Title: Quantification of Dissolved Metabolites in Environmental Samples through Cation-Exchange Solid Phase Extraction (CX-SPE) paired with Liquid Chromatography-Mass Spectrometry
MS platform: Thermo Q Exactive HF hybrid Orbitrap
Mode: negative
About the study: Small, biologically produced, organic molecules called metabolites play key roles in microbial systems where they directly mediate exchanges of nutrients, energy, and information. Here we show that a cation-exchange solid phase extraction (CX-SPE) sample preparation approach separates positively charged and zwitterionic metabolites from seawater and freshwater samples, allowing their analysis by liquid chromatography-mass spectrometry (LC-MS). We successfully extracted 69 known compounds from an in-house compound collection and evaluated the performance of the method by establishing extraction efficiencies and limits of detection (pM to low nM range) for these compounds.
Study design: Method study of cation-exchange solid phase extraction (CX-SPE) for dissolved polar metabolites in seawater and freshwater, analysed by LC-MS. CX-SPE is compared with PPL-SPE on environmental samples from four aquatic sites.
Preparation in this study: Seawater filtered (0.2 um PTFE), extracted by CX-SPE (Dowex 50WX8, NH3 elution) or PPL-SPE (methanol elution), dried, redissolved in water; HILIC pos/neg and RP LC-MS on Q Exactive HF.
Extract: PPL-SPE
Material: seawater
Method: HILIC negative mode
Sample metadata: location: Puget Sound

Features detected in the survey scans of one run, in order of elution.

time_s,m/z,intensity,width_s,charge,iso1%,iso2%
173,93.008,2.5e5,26,-,-,-
173,138.066,2.4e5,5,-,-,-
173,69.008,1.7e5,4,-,-,-
173,174.078,1.4e5,6,-,-,-
173,84.019,1.0e5,16,-,-,-
173,61.115,9.7e4,8,-,-,-
173,98.035,8.4e4,14,-,-,-
173,61.003,8.2e4,16,-,-,-
173,176.082,7.8e4,10,-,-,-
173,142.040,7.4e4,32,-,-,-
173,134.059,6.4e4,38,-,-,-
173,253.084,4.8e4,7,-,-,-
173,211.097,4.7e4,13,-,-,-
173,99.008,4.7e4,33,-,-,-
173,225.796,4.6e4,7,-,-,-
173,108.056,2.5e5,26,-,-,-
173,108.019,2.0e5,5,-,-,-
173,161.082,1.4e5,25,-,-,-
173,104.024,1.1e5,5,-,-,-
173,161.046,1.1e5,22,-,-,-
173,94.040,8.9e4,9,-,-,-
173,200.057,7.6e4,7,-,-,-
173,151.062,6.7e4,34,-,-,-
173,176.057,6.1e4,28,-,-,-
173,188.939,5.3e4,50,-,-,-
173,157.011,5.2e4,41,-,-,-
173,215.104,4.9e4,12,-,-,-
173,131.043,4.2e4,13,-,-,-
174,265.157,4.5e4,41,-,-,-
174,93.019,4.3e4,22,-,-,-
175,167.053,1.3e5,26,-,-,-
175,169.052,4.8e4,9,-,-,-
176,61.998,7.0e4,17,-,-,-
176,269.249,4.7e4,6,-,-,-
176,305.115,4.7e4,13,-,-,-
177,196.064,9.6e4,29,-,-,-
177,117.018,6.9e4,63,-,-,-
177,129.030,5.2e4,113,-,-,-
178,95.060,7.6e4,31,-,-,-
178,179.071,4.6e4,12,-,-,-
179,116.024,1.7e5,16,-,-,-
179,156.056,9.8e4,24,-,-,-
179,188.057,7.8e4,35,-,-,-
181,212.018,7.4e4,50,-,-,-
181,365.124,4.8e4,17,-,-,-
181,167.071,4.6e4,22,-,-,-
181,153.055,4.3e4,11,-,-,-
182,84.008,9.4e4,108,-,-,-
182,257.067,4.8e4,66,-,-,-
182,100.960,4.5e4,33,-,-,-
183,186.078,3.4e5,22,-,-,-
183,122.035,3.1e5,6,-,-,-
183,172.062,2.5e5,16,-,-,-
183,162.067,2.4e5,11,-,-,-
183,134.071,2.3e5,10,-,-,-
183,177.077,2.3e5,25,-,-,-
183,144.056,2.2e5,28,-,-,-
183,69.008,2.2e5,10,-,-,-
183,67.029,2.1e5,29,-,-,-
183,198.078,2.0e5,11,-,-,-
183,146.071,1.9e5,21,-,-,-
183,85.040,1.4e5,41,-,-,-
183,76.987,1.3e5,8,-,-,-
183,152.046,1.1e5,11,-,-,-
183,76.003,9.8e4,14,-,-,-
183,140.046,9.5e4,5,-,-,-
183,158.072,8.7e4,10,-,-,-
183,201.089,8.4e4,17,-,-,-
183,204.089,7.8e4,17,-,-,-
183,115.014,7.2e4,11,-,-,-
183,94.004,6.7e4,18,-,-,-
183,138.030,6.6e4,31,-,-,-
183,179.057,6.5e4,11,-,-,-
183,183.029,6.4e4,32,-,-,-
183,211.073,6.1e4,39,-,-,-
183,212.016,5.9e4,8,-,-,-
183,137.054,4.6e4,6,-,-,-
184,243.100,7.0e4,55,-,-,-
184,123.019,6.6e4,28,-,-,-
184,99.055,6.4e4,29,-,-,-
184,251.114,5.9e4,15,-,-,-
184,195.066,5.7e4,46,-,-,-
184,141.055,5.1e4,60,-,-,-
184,257.116,4.7e4,13,-,-,-
184,112.050,4.5e4,16,-,-,-
184,254.104,4.5e4,29,-,-,-
184,116.042,4.4e4,24,-,-,-
185,115.075,2.5e5,51,-,-,-
186,122.035,2.5e5,3,-,-,-
186,162.078,1.4e5,35,-,-,-
186,79.029,1.1e5,21,-,-,-
186,133.991,5.7e4,13,-,-,-
186,147.019,4.6e4,149,-,-,-
186,165.041,4.6e4,13,-,-,-
187,61.036,6.0e4,24,-,-,-
187,115.003,6.0e4,55,-,-,-
187,140.985,4.7e4,69,-,-,-
187,61.115,9.3e4,7,-,-,-
187,295.083,5.1e4,16,-,-,-
187,337.130,4.9e4,10,-,-,-
189,116.927,1.7e5,200,-,-,-
189,233.155,6.2e4,76,-,-,-
189,281.249,5.9e4,49,-,-,-
189,261.098,4.8e4,10,-,-,-
190,128.053,1.0e5,11,-,-,-
190,169.052,8.2e4,14,-,-,-
190,212.132,7.9e4,22,-,-,-
190,189.113,4.9e4,52,-,-,-
190,267.099,4.8e4,24,-,-,-
190,109.941,4.7e4,87,-,-,-
190,186.113,4.7e4,12,-,-,-
191,130.057,5.4e4,13,-,-,-
191,126.030,4.3e4,42,-,-,-
191,146.054,4.2e4,12,-,-,-
194,134.035,2.8e5,7,-,-,-
194,125.071,5.2e4,32,-,-,-
194,87.019,4.5e4,38,-,-,-
195,226.010,4.5e4,64,-,-,-
195,255.100,4.5e4,5,-,-,-
195,328.156,4.3e4,20,-,-,-
195,268.895,4.3e4,10,-,-,-
196,221.009,2.1e5,10,-,-,-
196,177.019,8.4e4,10,-,-,-
196,211.912,5.9e4,34,-,-,-
197,61.016,1.8e5,9,-,-,-
197,133.028,1.5e5,10,-,-,-
197,61.003,7.7e4,13,-,-,-
197,333.109,5.1e4,13,-,-,-
197,91.039,4.3e4,12,-,-,-
198,136.990,6.6e4,29,-,-,-
200,167.053,1.1e5,13,-,-,-
201,61.027,7.4e4,41,-,-,-
201,154.014,5.8e4,29,-,-,-
201,337.130,4.5e4,8,-,-,-
202,137.035,2.0e5,65,-,-,-
202,248.080,5.0e4,8,-,-,-
202,283.083,4.8e4,22,-,-,-
202,283.119,4.7e4,14,-,-,-
202,93.045,1.1e5,63,-,-,-
202,325.093,4.9e4,19,-,-,-
202,116.034,4.2e4,16,-,-,-
203,145.086,6.4e4,21,-,-,-
205,212.134,5.8e4,7,-,-,-
206,61.115,1.4e5,10,-,-,-
206,220.976,5.7e4,8,-,-,-
206,136.039,4.8e4,31,-,-,-
207,122.035,2.8e5,9,-,-,-
207,116.024,1.4e5,19,-,-,-
207,108.019,1.3e5,11,-,-,-
207,176.057,5.3e4,9,-,-,-
207,138.030,4.9e4,22,-,-,-
207,193.073,4.8e4,8,-,-,-
207,232.084,4.6e4,18,-,-,-
208,200.057,5.4e4,9,-,-,-
208,170.072,5.1e4,15,-,-,-
208,146.046,4.7e4,8,-,-,-
208,205.073,4.6e4,31,-,-,-
210,121.059,5.0e4,27,-,-,-
211,337.130,4.9e4,24,-,-,-
211,312.012,4.5e4,48,-,-,-
212,325.130,5.4e4,37,-,-,-
213,61.027,8.0e4,35,-,-,-
213,61.003,7.6e4,7,-,-,-
213,109.028,6.3e4,13,-,-,-
213,122.024,5.6e4,8,-,-,-
213,301.093,5.5e4,32,-,-,-
213,212.016,5.2e4,17,-,-,-
213,193.050,4.6e4,66,-,-,-
213,307.130,4.4e4,14,-,-,-
214,61.036,6.4e4,15,-,-,-
214,197.009,5.3e4,7,-,-,-
214,245.067,4.9e4,71,-,-,-
214,152.034,4.5e4,37,-,-,-
215,61.017,1.5e5,9,-,-,-
215,141.074,8.1e4,16,-,-,-
215,153.030,4.2e4,31,-,-,-
216,167.053,1.1e5,12,-,-,-
216,227.086,5.5e4,17,-,-,-
216,153.019,4.7e4,15,-,-,-
216,146.054,4.7e4,16,-,-,-
216,111.008,1.2e5,25,-,-,-
216,247.082,5.2e4,29,-,-,-
216,166.014,4.8e4,23,-,-,-
216,181.086,4.7e4,38,-,-,-
216,239.056,4.5e4,17,-,-,-
217,61.998,7.3e4,41,-,-,-
217,146.024,7.0e4,67,-,-,-
217,226.072,5.5e4,50,-,-,-
217,241.217,5.2e4,46,-,-,-
218,123.067,1.5e5,16,-,-,-
218,151.062,6.2e4,7,-,-,-
218,159.030,5.1e4,11,-,-,-
218,218.068,5.1e4,4,-,-,-
219,112.970,8.6e4,8,-,-,-
219,165.055,4.3e4,19,-,-,-
220,190.014,9.8e4,12,-,-,-
220,95.951,8.2e4,10,-,-,-
220,170.045,5.5e4,27,-,-,-
220,166.957,4.8e4,210,-,-,-
220,273.098,4.5e4,16,-,-,-
221,108.019,1.4e5,9,-,-,-
221,103.039,1.1e5,13,-,-,-
221,207.087,7.8e4,16,-,-,-
222,184.007,9.1e4,38,-,-,-
222,155.071,7.7e4,9,-,-,-
222,353.125,5.2e4,68,-,-,-
222,312.172,4.8e4,51,-,-,-
222,309.109,4.5e4,22,-,-,-
222,339.109,4.4e4,87,-,-,-
223,219.088,5.3e4,60,-,-,-
225,67.029,1.7e5,6,-,-,-
225,161.083,1.4e5,6,-,-,-
225,149.082,5.4e4,25,-,-,-
226,295.119,4.7e4,11,-,-,-
226,94.931,4.6e4,10,-,-,-
226,155.946,4.6e4,15,-,-,-
227,139.003,1.3e5,10,-,-,-
227,206.163,8.1e4,161,-,-,-
227,211.912,7.4e4,8,-,-,-
227,178.073,5.1e4,30,-,-,-
227,269.067,4.7e4,16,-,-,-
228,61.017,3.1e5,6,-,-,-
228,151.039,6.4e4,8,-,-,-
228,283.083,5.0e4,23,-,-,-
228,212.236,5.0e4,8,-,-,-
228,341.125,4.4e4,28,-,-,-
228,94.997,4.3e4,102,-,-,-
229,203.056,7.4e4,37,-,-,-
230,61.017,2.2e5,10,-,-,-
230,209.082,6.2e4,19,-,-,-
230,195.029,5.8e4,9,-,-,-
230,253.072,4.9e4,55,-,-,-
230,144.074,4.4e4,22,-,-,-
231,198.004,8.5e4,5,-,-,-
231,197.045,5.5e4,29,-,-,-
232,169.025,5.3e4,4,-,-,-
232,251.093,4.3e4,11,-,-,-
232,194.076,1.1e5,27,-,-,-
232,223.061,5.1e4,6,-,-,-
232,339.145,4.2e4,9,-,-,-
233,143.070,3.6e5,55,-,-,-
233,208.934,2.1e5,103,-,-,-
233,124.006,6.3e4,8,-,-,-
233,194.939,6.0e4,16,-,-,-
233,367.140,5.4e4,18,-,-,-
233,140.985,5.2e4,25,-,-,-
233,108.995,4.8e4,40,-,-,-
234,99.044,1.5e5,49,-,-,-
234,167.053,1.2e5,13,-,-,-
234,258.921,7.0e4,36,-,-,-
234,194.905,6.7e4,64,-,-,-
234,100.960,5.2e4,54,-,-,-
234,313.093,4.3e4,68,-,-,-
234,248.080,4.2e4,4,-,-,-
235,122.035,3.3e5,7,-,-,-
235,66.009,2.3e5,6,-,-,-
235,149.046,1.7e5,6,-,-,-
235,108.019,1.6e5,7,-,-,-
235,160.062,1.2e5,5,-,-,-
235,135.055,1.1e5,17,-,-,-
235,98.035,9.7e4,27,-,-,-
235,104.024,9.2e4,5,-,-,-
235,108.039,8.2e4,7,-,-,-
235,84.019,7.3e4,15,-,-,-
235,134.059,6.8e4,15,-,-,-
235,93.045,6.0e4,6,-,-,-
235,140.046,5.8e4,8,-,-,-
235,147.030,5.2e4,10,-,-,-
235,211.278,4.9e4,48,-,-,-
236,150.030,7.8e4,6,-,-,-
236,176.094,5.7e4,13,-,-,-
236,223.073,5.0e4,9,-,-,-
236,124.039,4.9e4,33,-,-,-
237,93.019,5.1e4,7,-,-,-
237,125.899,4.4e4,22,-,-,-
238,61.115,1.5e5,9,-,-,-
238,227.085,6.3e4,18,-,-,-
238,158.035,4.6e4,25,-,-,-
239,212.876,4.8e4,47,-,-,-
240,168.030,7.6e4,40,-,-,-
241,167.053,1.1e5,9,-,-,-
241,471.944,4.7e4,17,-,-,-
241,155.946,4.3e4,43,-,-,-
243,61.115,1.3e5,12,-,-,-
243,119.024,1.0e5,15,-,-,-
243,239.105,8.6e4,22,-,-,-
243,227.105,7.4e4,5,-,-,-
243,61.998,7.1e4,10,-,-,-
243,117.045,7.0e4,39,-,-,-
243,99.008,7.0e4,31,-,-,-
244,186.078,3.3e5,15,-,-,-
244,90.009,2.8e5,15,-,-,-
244,172.062,2.4e5,15,-,-,-
244,198.078,2.3e5,15,-,-,-
244,146.071,2.2e5,15,-,-,-
244,225.089,2.0e5,5,-,-,-
244,116.024,1.9e5,15,-,-,-
244,133.040,1.5e5,12,-,-,-
244,160.051,1.4e5,18,-,-,-
244,119.060,1.4e5,12,-,-,-
244,216.089,1.4e5,19,-,-,-
244,188.094,1.2e5,19,-,-,-
244,156.056,1.1e5,11,-,-,-
244,228.089,1.0e5,5,-,-,-
244,191.093,1.0e5,17,-,-,-
244,203.093,1.0e5,15,-,-,-
244,196.064,9.9e4,70,-,-,-
244,204.089,9.7e4,33,-,-,-
244,243.100,9.0e4,12,-,-,-
244,158.072,8.8e4,13,-,-,-
244,211.073,8.3e4,8,-,-,-
244,108.039,8.3e4,14,-,-,-
244,237.089,8.3e4,35,-,-,-
244,212.132,7.9e4,28,-,-,-
244,230.105,7.8e4,5,-,-,-
244,169.052,7.7e4,18,-,-,-
244,200.057,7.6e4,42,-,-,-
244,242.104,6.7e4,26,-,-,-
244,146.046,6.0e4,22,-,-,-
244,227.081,5.6e4,7,-,-,-
244,266.116,5.3e4,8,-,-,-
244,215.105,5.1e4,8,-,-,-
244,178.054,4.9e4,35,-,-,-
244,267.100,4.8e4,37,-,-,-
244,214.109,4.8e4,10,-,-,-
244,91.039,4.6e4,23,-,-,-
245,109.051,7.7e4,21,-,-,-
245,265.157,5.3e4,30,-,-,-
246,124.006,5.8e4,10,-,-,-
246,172.142,4.5e4,8,-,-,-
247,113.032,4.7e4,9,-,-,-
247,231.088,4.6e4,33,-,-,-
248,61.027,7.2e4,28,-,-,-
248,240.089,5.5e4,8,-,-,-
248,94.004,4.9e4,6,-,-,-
248,180.077,4.9e4,29,-,-,-
248,269.115,4.6e4,32,-,-,-
248,125.071,4.4e4,17,-,-,-
248,420.170,4.4e4,12,-,-,-
248,176.046,4.3e4,30,-,-,-
249,177.078,2.5e5,9,-,-,-
249,108.019,2.1e5,7,-,-,-
249,67.029,1.7e5,16,-,-,-
249,122.071,8.1e4,17,-,-,-
249,154.061,4.4e4,17,-,-,-
250,159.067,3.5e5,15,-,-,-
250,66.009,2.7e5,6,-,-,-
250,144.056,2.5e5,27,-,-,-
250,138.066,2.4e5,9,-,-,-
250,162.067,2.3e5,15,-,-,-
250,135.067,1.9e5,15,-,-,-
250,123.067,1.6e5,11,-,-,-
250,161.083,1.5e5,15,-,-,-
250,160.062,1.1e5,8,-,-,-
250,76.987,1.1e5,13,-,-,-
250,104.024,1.1e5,10,-,-,-
250,79.029,8.4e4,10,-,-,-
250,149.082,6.4e4,22,-,-,-
250,251.105,6.3e4,30,-,-,-
250,257.240,5.8e4,10,-,-,-
250,117.019,5.5e4,27,-,-,-
250,178.073,5.2e4,42,-,-,-
250,164.057,4.8e4,12,-,-,-
251,93.008,2.5e5,18,-,-,-
251,121.040,1.8e5,14,-,-,-
251,190.073,1.5e5,13,-,-,-
251,69.008,1.4e5,9,-,-,-
251,210.078,1.1e5,11,-,-,-
251,94.040,9.8e4,7,-,-,-
251,172.070,5.6e4,17,-,-,-
251,226.010,5.0e4,130,-,-,-
251,179.093,4.4e4,4,-,-,-
251,76.003,4.3e4,4,-,-,-
252,129.018,6.6e4,32,-,-,-
252,248.080,5.4e4,16,-,-,-
252,205.073,5.1e4,21,-,-,-
252,153.030,4.9e4,31,-,-,-
252,239.113,4.9e4,323,-,-,-
253,61.115,1.2e5,7,-,-,-
253,337.331,1.1e5,96,-,-,-
253,218.104,5.3e4,17,-,-,-
253,269.249,5.1e4,25,-,-,-
253,271.083,4.2e4,20,-,-,-
254,127.075,5.8e4,22,-,-,-
254,228.070,5.1e4,71,-,-,-
254,211.097,4.7e4,21,-,-,-
255,212.133,6.8e4,9,-,-,-
255,170.081,4.7e4,118,-,-,-
255,165.041,4.7e4,53,-,-,-
255,136.862,4.6e4,16,-,-,-
255,189.113,4.5e4,8,-,-,-
255,127.039,4.4e4,7,-,-,-
255,93.017,4.3e4,27,-,-,-
256,61.998,8.4e4,9,-,-,-
256,285.271,4.6e4,15,-,-,-
256,88.003,4.5e4,46,-,-,-
257,227.080,6.3e4,6,-,-,-
258,232.084,6.6e4,21,-,-,-
258,131.043,6.3e4,26,-,-,-
258,223.073,5.8e4,20,-,-,-
